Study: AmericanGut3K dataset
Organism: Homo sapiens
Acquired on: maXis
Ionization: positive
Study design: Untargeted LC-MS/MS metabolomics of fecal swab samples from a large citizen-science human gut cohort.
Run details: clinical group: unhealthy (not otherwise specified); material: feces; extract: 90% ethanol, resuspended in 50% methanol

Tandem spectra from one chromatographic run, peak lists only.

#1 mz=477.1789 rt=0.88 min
moz <- c(128.003, 200.052, 211.103, 217.107, 242.111, 247.053, 258.062, 271.004, 276.072, 296.040, 321.816, 347.106, 356.192, 403.439, 414.165, 421.090, 437.949, 459.172, 460.171, 472.699, 475.135, 477.180)
relInt <- c(130, 64, 62, 175, 66, 76, 172, 79, 199, 79, 74, 113, 69, 81, 71, 76, 86, 81, 74, 74, 172, 999)

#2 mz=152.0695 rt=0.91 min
moz <- c(89.059, 92.038, 102.013, 110.062, 111.064, 134.054, 148.024, 149.027, 152.070)
relInt <- c(50, 41, 58, 186, 86, 37, 93, 58, 999)

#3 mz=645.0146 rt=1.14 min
moz <- c(229.015, 278.098, 285.040, 306.942, 332.086, 398.171, 408.858, 438.090, 456.132, 456.953, 466.014, 507.825, 512.378, 530.042, 551.106, 557.786, 559.964, 567.102, 577.587, 582.518, 588.478, 622.010)
relInt <- c(585, 536, 658, 877, 439, 487, 999, 731, 707, 511, 463, 439, 755, 487, 536, 511, 536, 511, 463, 682, 804, 731)

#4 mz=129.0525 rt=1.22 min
moz <- c(86.018, 114.968, 129.054)
relInt <- c(89, 61, 999)

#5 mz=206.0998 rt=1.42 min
moz <- c(118.064, 130.068, 132.077, 142.067, 144.077, 145.088, 146.060, 147.064, 159.017, 159.080, 170.062, 177.101, 178.995, 186.925, 188.072, 189.084, 206.099)
relInt <- c(40, 40, 56, 51, 79, 35, 251, 95, 46, 51, 79, 44, 28, 56, 999, 33, 42)

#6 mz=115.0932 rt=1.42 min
moz <- c(100.943, 115.094)
relInt <- c(999, 701)

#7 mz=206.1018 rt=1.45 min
moz <- c(84.957, 118.064, 119.868, 132.084, 143.072, 144.081, 146.060, 149.059, 150.968, 155.059, 159.092, 161.109, 170.056, 188.070, 189.042, 189.077)
relInt <- c(49, 128, 21, 64, 39, 136, 456, 21, 25, 27, 60, 34, 50, 999, 26, 131)

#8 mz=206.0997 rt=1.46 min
moz <- c(115.057, 118.064, 130.070, 132.082, 134.973, 142.063, 143.072, 144.080, 146.059, 147.065, 159.088, 165.020, 170.059, 182.121, 183.016, 188.071, 189.076, 196.069, 206.102)
relInt <- c(43, 47, 25, 34, 33, 28, 81, 123, 388, 40, 63, 32, 79, 34, 34, 999, 72, 25, 49)

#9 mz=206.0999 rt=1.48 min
moz <- c(108.963, 115.054, 118.065, 119.071, 130.063, 132.081, 140.961, 142.065, 143.072, 144.077, 146.059, 147.064, 149.060, 159.093, 160.086, 161.098, 170.063, 171.061, 175.100, 188.071, 189.074, 195.953)
relInt <- c(30, 42, 114, 49, 32, 56, 27, 47, 40, 126, 332, 47, 24, 77, 24, 24, 109, 44, 22, 999, 106, 23)

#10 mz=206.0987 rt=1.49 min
moz <- c(115.056, 118.065, 119.070, 130.067, 131.000, 143.073, 144.079, 146.060, 147.065, 159.091, 188.070, 189.073, 194.938, 206.099)
relInt <- c(24, 90, 20, 46, 20, 32, 67, 377, 31, 25, 999, 130, 20, 36)

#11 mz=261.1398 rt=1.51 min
moz <- c(86.094, 128.105, 130.050, 132.101, 140.995, 146.064, 171.011, 172.070, 183.970, 188.070, 196.127, 198.113, 214.088, 224.091, 226.089, 233.025, 246.083, 256.954)
relInt <- c(999, 296, 388, 962, 555, 739, 610, 518, 314, 463, 388, 296, 407, 536, 444, 518, 388, 592)

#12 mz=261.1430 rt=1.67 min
moz <- c(86.080, 86.095, 112.087, 112.967, 128.077, 130.032, 130.050, 131.090, 132.078, 132.102, 133.100, 198.104, 210.052, 226.148, 239.887, 240.881, 241.055, 243.140, 244.122, 245.100, 251.899, 258.070)
relInt <- c(144, 722, 66, 107, 118, 92, 273, 74, 74, 999, 103, 118, 107, 144, 74, 111, 114, 77, 339, 92, 114, 114)

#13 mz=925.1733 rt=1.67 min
moz <- c(83.020, 113.100, 169.090, 199.080, 215.108, 250.301, 286.142, 304.154, 305.157, 306.159, 321.931, 399.905, 502.378, 541.729, 558.904, 588.394, 602.597, 718.032, 726.615, 921.849, 921.996, 923.009)
relInt <- c(78, 71, 57, 75, 71, 75, 358, 999, 232, 78, 54, 54, 54, 61, 71, 50, 48, 84, 57, 65, 145, 122)

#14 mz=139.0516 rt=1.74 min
moz <- c(82.018, 95.031, 117.040, 119.000, 121.065, 126.042, 126.970, 135.966, 136.953, 139.051)
relInt <- c(105, 87, 95, 56, 56, 483, 82, 105, 59, 999)

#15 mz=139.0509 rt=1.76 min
moz <- c(79.019, 82.981, 91.053, 95.970, 98.975, 100.990, 113.036, 116.967, 117.040, 119.003, 119.058, 122.037, 124.006, 126.044, 127.004, 135.047, 139.052)
relInt <- c(26, 25, 34, 24, 38, 61, 63, 25, 66, 25, 27, 37, 20, 140, 39, 77, 999)

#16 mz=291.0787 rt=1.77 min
moz <- c(84.081, 115.005, 123.068, 136.058, 147.057, 159.031, 163.026, 172.969, 196.081, 203.059, 218.084, 221.067, 227.200, 231.082, 233.071, 237.053, 247.087, 271.051, 289.052, 289.091, 289.135, 291.081)
relInt <- c(60, 107, 52, 52, 92, 45, 70, 49, 51, 85, 43, 83, 48, 137, 97, 51, 60, 46, 101, 927, 63, 999)

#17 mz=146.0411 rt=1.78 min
moz <- c(95.026, 100.986, 104.004, 105.006, 114.060, 115.003, 117.038, 118.068, 119.002, 119.148, 122.041, 124.017, 126.042, 128.148, 133.036, 135.048, 142.037, 146.040)
relInt <- c(39, 24, 41, 30, 30, 28, 69, 24, 37, 21, 39, 35, 279, 21, 80, 55, 37, 999)

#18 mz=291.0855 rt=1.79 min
moz <- c(115.007, 117.994, 120.066, 133.014, 148.062, 159.036, 168.868, 173.997, 184.166, 189.045, 195.056, 203.058, 208.050, 220.891, 221.068, 234.232, 265.099, 272.191, 274.122, 289.088, 289.210, 291.081)
relInt <- c(70, 31, 29, 50, 30, 66, 53, 29, 30, 77, 69, 51, 32, 31, 71, 35, 51, 31, 32, 853, 49, 999)

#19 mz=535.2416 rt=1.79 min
moz <- c(121.082, 166.088, 180.115, 186.078, 191.103, 228.101, 229.101, 261.130, 262.134, 289.096, 297.040, 297.092, 298.094, 299.104, 348.745, 393.038, 405.097, 491.914, 510.007, 512.938, 513.130, 533.266)
relInt <- c(32, 41, 50, 35, 49, 37, 47, 145, 47, 34, 70, 999, 168, 39, 62, 51, 36, 37, 37, 54, 39, 37)

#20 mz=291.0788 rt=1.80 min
moz <- c(102.985, 133.015, 145.020, 159.037, 163.048, 177.041, 195.056, 203.061, 209.079, 221.047, 221.067, 231.082, 234.078, 244.066, 247.091, 249.052, 257.934, 268.127, 271.104, 289.036, 289.089, 291.080)
relInt <- c(52, 35, 36, 93, 39, 41, 81, 91, 37, 35, 109, 97, 32, 37, 52, 45, 32, 40, 45, 38, 999, 698)

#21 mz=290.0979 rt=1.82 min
moz <- c(84.078, 130.928, 133.012, 143.945, 144.101, 144.958, 159.027, 177.044, 185.093, 190.127, 221.021, 221.070, 231.091, 232.088, 239.016, 251.085, 268.005, 270.084, 288.159, 288.229, 288.261, 290.094)
relInt <- c(83, 89, 73, 86, 96, 83, 83, 260, 81, 94, 89, 151, 89, 104, 75, 159, 78, 91, 86, 102, 117, 999)

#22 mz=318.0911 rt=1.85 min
moz <- c(125.897, 166.022, 167.027, 172.034, 183.035, 189.052, 202.092, 223.880, 224.093, 226.081, 264.049, 266.095, 267.104, 283.091, 298.067, 298.129, 300.078, 300.159, 301.085, 302.102, 315.871, 318.088)
relInt <- c(80, 389, 111, 92, 111, 94, 100, 108, 94, 89, 83, 233, 105, 86, 97, 125, 999, 92, 239, 89, 80, 486)

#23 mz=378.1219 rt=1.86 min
moz <- c(89.060, 140.067, 160.093, 168.026, 195.106, 209.069, 218.078, 232.071, 240.149, 257.073, 259.036, 268.975, 290.012, 293.932, 300.087, 311.126, 311.180, 317.135, 360.113, 370.119, 373.057, 378.118)
relInt <- c(94, 91, 101, 130, 110, 88, 84, 81, 94, 84, 101, 84, 126, 91, 263, 88, 81, 84, 136, 84, 88, 999)

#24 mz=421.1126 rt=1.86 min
moz <- c(85.104, 132.078, 136.969, 139.054, 163.073, 166.054, 172.129, 221.075, 243.120, 250.121, 255.228, 256.093, 259.096, 263.062, 265.108, 327.115, 343.129, 347.159, 381.096, 402.206, 403.160, 421.114)
relInt <- c(95, 74, 64, 82, 64, 69, 90, 87, 85, 74, 64, 72, 80, 82, 80, 95, 85, 80, 93, 80, 82, 999)

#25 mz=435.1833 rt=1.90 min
moz <- c(153.053, 172.075, 197.074, 202.071, 213.081, 247.024, 280.129, 287.092, 288.074, 294.290, 312.100, 316.004, 326.145, 329.086, 336.037, 344.136, 358.054, 361.150, 377.074, 392.459, 400.089, 435.183)
relInt <- c(85, 97, 72, 69, 69, 72, 81, 78, 91, 94, 112, 69, 69, 78, 100, 78, 100, 69, 94, 97, 130, 999)

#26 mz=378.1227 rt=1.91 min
moz <- c(83.082, 127.044, 140.011, 145.052, 163.121, 172.942, 182.066, 196.079, 219.068, 232.103, 245.106, 258.079, 269.158, 283.051, 300.096, 313.204, 315.151, 318.090, 360.110, 361.714, 376.165, 378.122)
relInt <- c(123, 88, 73, 82, 97, 76, 88, 70, 76, 70, 88, 73, 76, 158, 164, 85, 82, 161, 126, 88, 76, 999)

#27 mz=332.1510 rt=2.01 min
moz <- c(90.056, 115.036, 146.047, 157.062, 158.073, 173.080, 194.059, 198.053, 204.033, 207.136, 215.083, 223.978, 258.143, 274.115, 275.131, 294.065, 308.012, 313.146, 314.137, 317.162, 330.169, 332.153)
relInt <- c(83, 57, 71, 59, 65, 61, 55, 77, 65, 59, 57, 71, 94, 61, 57, 73, 57, 71, 230, 57, 69, 999)

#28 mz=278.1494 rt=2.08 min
moz <- c(87.040, 89.057, 117.064, 130.080, 136.078, 152.100, 174.103, 175.112, 176.102, 193.114, 206.249, 209.046, 210.049, 213.070, 217.072, 232.150, 234.124, 243.128, 254.083, 257.067, 269.094, 278.151)
relInt <- c(37, 27, 38, 39, 44, 29, 33, 253, 29, 50, 41, 33, 44, 60, 37, 32, 245, 35, 38, 35, 30, 999)

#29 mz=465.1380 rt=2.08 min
moz <- c(99.076, 152.068, 158.048, 177.140, 197.133, 229.127, 253.092, 319.162, 330.095, 341.661, 345.071, 391.163, 392.702, 413.141, 431.709, 462.177, 462.226, 463.112, 463.160, 463.206, 463.240, 465.135)
relInt <- c(48, 48, 43, 59, 46, 43, 49, 49, 46, 62, 62, 56, 48, 43, 46, 67, 113, 64, 71, 70, 68, 999)

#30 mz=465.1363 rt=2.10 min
moz <- c(124.073, 127.044, 175.127, 194.991, 204.075, 239.084, 308.110, 314.043, 331.104, 339.189, 347.242, 354.108, 388.157, 399.008, 402.207, 445.142, 445.219, 445.837, 462.002, 462.221, 463.166, 465.137)
relInt <- c(36, 52, 39, 38, 41, 73, 39, 40, 36, 38, 38, 38, 36, 38, 51, 40, 35, 35, 35, 104, 49, 999)

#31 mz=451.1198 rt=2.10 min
moz <- c(121.033, 174.049, 176.970, 177.101, 190.101, 252.096, 255.166, 281.155, 284.120, 305.167, 320.984, 322.131, 331.170, 353.016, 369.253, 389.156, 393.114, 435.465, 448.173, 449.111, 449.175, 451.126)
relInt <- c(105, 95, 95, 89, 99, 124, 95, 92, 92, 102, 124, 130, 146, 102, 92, 105, 102, 124, 130, 89, 207, 999)

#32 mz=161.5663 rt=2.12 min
moz <- c(91.024, 98.029, 98.974, 100.989, 104.031, 113.999, 116.969, 117.039, 121.024, 124.992, 126.044, 137.014, 139.051, 142.994, 145.017, 147.983, 148.056, 149.059, 159.063)
relInt <- c(53, 75, 56, 109, 80, 51, 53, 123, 68, 77, 747, 106, 999, 48, 552, 48, 559, 82, 77)

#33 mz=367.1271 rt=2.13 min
moz <- c(151.042, 155.041, 163.031, 177.081, 189.042, 190.058, 207.023, 207.055, 209.123, 215.062, 233.069, 251.079, 252.127, 263.057, 275.154, 277.097, 319.094, 321.121, 322.133, 322.211, 323.124, 365.174)
relInt <- c(27, 26, 70, 24, 192, 23, 35, 114, 41, 23, 178, 111, 32, 28, 24, 137, 35, 999, 105, 46, 31, 53)

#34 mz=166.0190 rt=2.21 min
moz <- c(79.051, 83.083, 84.955, 102.969, 105.032, 121.047, 121.066, 122.956, 123.091, 124.086, 125.986, 130.051, 137.013, 148.074, 149.023, 166.018)
relInt <- c(77, 79, 120, 51, 49, 74, 54, 56, 72, 82, 115, 84, 92, 102, 95, 999)

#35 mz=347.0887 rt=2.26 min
moz <- c(107.072, 120.044, 122.058, 135.055, 136.058, 150.057, 152.015, 163.058, 166.021, 180.012, 180.065, 181.074, 198.020, 198.076, 212.038, 213.041, 224.080, 239.106, 261.129, 312.099, 313.105, 347.088)
relInt <- c(32, 30, 76, 994, 84, 107, 29, 50, 140, 132, 125, 148, 66, 56, 999, 89, 51, 29, 26, 28, 334, 414)

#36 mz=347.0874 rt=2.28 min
moz <- c(122.058, 135.055, 136.058, 150.053, 151.055, 163.061, 166.021, 167.022, 180.012, 180.064, 181.077, 195.076, 212.037, 213.043, 214.020, 252.058, 261.131, 312.101, 313.108, 345.142, 345.168, 347.091)
relInt <- c(104, 999, 117, 138, 67, 50, 106, 57, 91, 70, 78, 47, 951, 113, 51, 47, 58, 52, 185, 64, 63, 441)

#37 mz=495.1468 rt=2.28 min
moz <- c(84.050, 109.875, 123.113, 170.057, 187.091, 200.118, 214.018, 217.145, 223.977, 284.124, 342.759, 373.062, 375.196, 410.164, 416.121, 431.983, 432.106, 476.690, 492.167, 493.176, 493.223, 495.149)
relInt <- c(28, 25, 27, 29, 29, 26, 28, 28, 26, 34, 31, 39, 43, 27, 28, 39, 37, 26, 26, 65, 172, 999)

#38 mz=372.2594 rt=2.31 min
moz <- c(182.087, 195.061, 198.074, 210.095, 226.123, 237.100, 268.809, 281.092, 282.099, 283.109, 292.173, 309.084, 309.142, 314.074, 327.199, 328.201, 329.719, 352.164, 354.146, 363.145, 370.185, 372.260)
relInt <- c(60, 105, 76, 55, 86, 222, 64, 835, 226, 120, 59, 81, 59, 72, 999, 114, 62, 133, 238, 60, 81, 489)

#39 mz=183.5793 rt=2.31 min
moz <- c(100.993, 114.066, 117.037, 124.989, 126.045, 139.052, 140.056, 141.954, 145.016, 148.057, 159.967, 161.065, 162.069, 163.027, 181.039)
relInt <- c(68, 33, 88, 64, 128, 360, 46, 48, 149, 126, 114, 999, 44, 243, 67)

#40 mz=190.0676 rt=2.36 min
moz <- c(82.046, 117.039, 124.991, 126.042, 130.046, 134.067, 135.055, 135.960, 139.051, 145.017, 146.061, 148.023, 148.055, 152.058, 159.040, 161.064, 162.062, 163.025, 168.055, 177.055, 181.065, 190.067)
relInt <- c(12, 42, 9, 87, 14, 11, 12, 9, 216, 29, 39, 10, 28, 13, 10, 335, 18, 27, 88, 11, 12, 999)

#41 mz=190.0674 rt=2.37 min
moz <- c(113.036, 120.121, 125.990, 126.045, 127.008, 127.044, 138.032, 139.050, 144.041, 145.017, 146.061, 148.052, 155.036, 161.065, 162.065, 163.026, 168.052, 177.050, 181.036, 187.030, 190.068)
relInt <- c(60, 36, 16, 38, 32, 38, 30, 153, 16, 14, 109, 37, 25, 438, 39, 52, 79, 22, 21, 19, 999)

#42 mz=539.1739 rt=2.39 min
moz <- c(134.096, 150.081, 151.112, 163.017, 190.059, 203.063, 252.963, 287.140, 299.185, 303.120, 344.116, 374.151, 375.663, 403.090, 419.224, 420.229, 426.974, 435.113, 478.284, 537.132, 537.233, 539.174)
relInt <- c(29, 33, 42, 30, 29, 32, 30, 35, 37, 32, 33, 32, 39, 35, 118, 52, 32, 33, 55, 39, 78, 999)

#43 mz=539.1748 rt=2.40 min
moz <- c(130.121, 136.923, 184.913, 204.091, 240.087, 251.947, 337.103, 340.036, 348.108, 419.223, 420.215, 421.231, 438.238, 439.238, 457.663, 461.193, 483.157, 536.177, 537.208, 537.248, 537.283, 539.174)
relInt <- c(24, 24, 34, 24, 35, 24, 29, 38, 27, 206, 24, 44, 31, 30, 29, 34, 25, 40, 55, 50, 26, 999)

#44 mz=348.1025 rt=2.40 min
moz <- c(95.081, 116.069, 122.061, 164.015, 179.024, 182.077, 183.163, 220.973, 241.183, 246.092, 250.100, 256.094, 278.090, 279.096, 294.062, 297.061, 312.078, 330.091, 331.089, 346.091, 346.187, 348.101)
relInt <- c(174, 174, 179, 170, 259, 196, 187, 230, 162, 191, 170, 255, 476, 200, 153, 225, 808, 446, 221, 298, 179, 999)

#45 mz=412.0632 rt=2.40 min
moz <- c(81.031, 85.029, 120.081, 133.082, 149.084, 166.022, 180.982, 198.056, 198.992, 217.106, 266.069, 267.090, 281.115, 299.076, 314.094, 315.095, 332.103, 365.136, 394.245, 409.686, 410.190, 412.062)
relInt <- c(105, 102, 92, 58, 69, 73, 59, 112, 284, 61, 59, 63, 84, 66, 999, 193, 63, 92, 86, 76, 101, 193)

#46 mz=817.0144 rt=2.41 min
moz <- c(163.015, 219.015, 221.019, 223.016, 238.985, 240.981, 415.997, 416.998, 417.500, 417.993, 418.493, 419.004, 420.007, 421.001, 422.004, 422.997, 615.999)
relInt <- c(21, 22, 57, 24, 99, 52, 22, 64, 33, 72, 36, 999, 146, 791, 117, 175, 21)

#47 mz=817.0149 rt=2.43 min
moz <- c(221.019, 238.986, 240.981, 318.003, 415.997, 416.995, 417.991, 418.498, 419.003, 420.004, 421.001, 422.005, 422.998, 424.002)
relInt <- c(64, 77, 33, 24, 38, 121, 81, 23, 999, 139, 860, 129, 222, 25)

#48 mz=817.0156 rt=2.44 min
moz <- c(163.014, 198.991, 200.989, 218.974, 221.016, 238.984, 240.982, 415.996, 416.500, 416.994, 417.500, 417.996, 418.487, 419.004, 420.006, 421.001, 422.001, 422.997, 423.996, 424.999, 615.008, 616.002)
relInt <- c(38, 22, 20, 20, 45, 57, 58, 38, 22, 111, 28, 44, 28, 999, 153, 653, 118, 165, 27, 24, 20, 20)

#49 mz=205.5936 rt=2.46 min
moz <- c(100.991, 126.042, 139.051, 145.018, 148.058, 152.056, 160.061, 161.065, 163.027, 181.041, 183.078, 184.081, 189.043, 190.046)
relInt <- c(81, 114, 227, 155, 30, 29, 25, 514, 174, 50, 999, 88, 196, 49)

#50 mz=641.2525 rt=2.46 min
moz <- c(89.058, 133.085, 156.011, 177.112, 221.137, 271.032, 371.228, 372.230, 373.233)
relInt <- c(176, 214, 128, 102, 22, 137, 999, 178, 23)

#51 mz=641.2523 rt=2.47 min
moz <- c(89.058, 133.085, 156.011, 177.112, 221.138, 271.032, 371.227, 372.231, 373.234)
relInt <- c(161, 215, 87, 103, 21, 116, 999, 180, 31)

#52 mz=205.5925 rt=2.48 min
moz <- c(126.044, 139.051, 142.999, 145.016, 152.057, 161.064, 162.071, 163.028, 174.070, 183.078, 184.086, 189.044, 190.047, 196.082)
relInt <- c(43, 288, 56, 425, 43, 999, 56, 155, 49, 866, 54, 171, 43, 40)

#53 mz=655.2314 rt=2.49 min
moz <- c(87.043, 89.058, 103.037, 131.069, 133.085, 147.064, 156.011, 177.111, 191.090, 235.116, 271.031, 272.035, 273.025, 339.200, 367.193, 385.207, 386.210)
relInt <- c(20, 61, 110, 34, 113, 26, 179, 50, 28, 33, 282, 34, 21, 31, 26, 999, 146)

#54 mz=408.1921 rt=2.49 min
moz <- c(349.183, 350.187, 408.192)
relInt <- c(568, 89, 999)

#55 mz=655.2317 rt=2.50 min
moz <- c(87.044, 89.058, 103.038, 131.070, 133.086, 147.065, 156.011, 177.112, 191.093, 235.118, 271.031, 272.033, 367.197, 385.206, 386.211, 387.208)
relInt <- c(26, 58, 115, 22, 86, 41, 164, 58, 24, 38, 236, 38, 32, 999, 179, 28)

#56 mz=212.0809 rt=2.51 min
moz <- c(117.039, 126.043, 133.015, 138.089, 139.051, 146.041, 147.037, 148.056, 152.060, 159.048, 161.065, 163.027, 168.056, 174.047, 174.071, 181.038, 182.063, 183.077, 189.044, 190.069, 207.054, 212.081)
relInt <- c(11, 39, 8, 14, 53, 27, 8, 30, 31, 15, 155, 23, 23, 8, 28, 12, 10, 249, 43, 13, 15, 999)

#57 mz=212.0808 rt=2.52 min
moz <- c(111.016, 118.995, 126.043, 130.045, 133.095, 138.054, 139.051, 145.018, 148.057, 151.110, 159.049, 161.027, 161.064, 168.053, 174.068, 183.079, 189.045, 190.066, 206.987, 207.054, 207.064, 212.082)
relInt <- c(16, 17, 34, 46, 26, 21, 75, 30, 44, 17, 31, 22, 166, 32, 51, 296, 38, 35, 25, 34, 37, 999)

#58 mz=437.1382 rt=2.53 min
moz <- c(130.089, 136.077, 184.100, 189.039, 195.040, 207.056, 209.062, 221.073, 233.072, 244.095, 265.097, 277.098, 281.935, 291.108, 294.118, 317.081, 327.143, 379.132, 380.130, 435.175, 435.217, 437.137)
relInt <- c(17, 14, 15, 47, 15, 15, 14, 15, 52, 14, 34, 24, 15, 17, 18, 16, 17, 38, 49, 29, 78, 999)

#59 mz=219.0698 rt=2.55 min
moz <- c(115.008, 117.037, 131.002, 137.131, 139.052, 146.040, 146.985, 149.052, 161.068, 161.094, 165.087, 168.054, 172.087, 178.995, 181.048, 186.100, 190.065, 200.073, 217.106, 219.071)
relInt <- c(39, 108, 63, 51, 41, 65, 31, 37, 73, 53, 77, 322, 43, 37, 37, 67, 173, 33, 41, 999)

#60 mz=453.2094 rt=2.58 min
moz <- c(129.062, 227.105, 247.008, 265.151, 415.247, 451.216, 453.211)
relInt <- c(6, 5, 6, 6, 7, 102, 999)
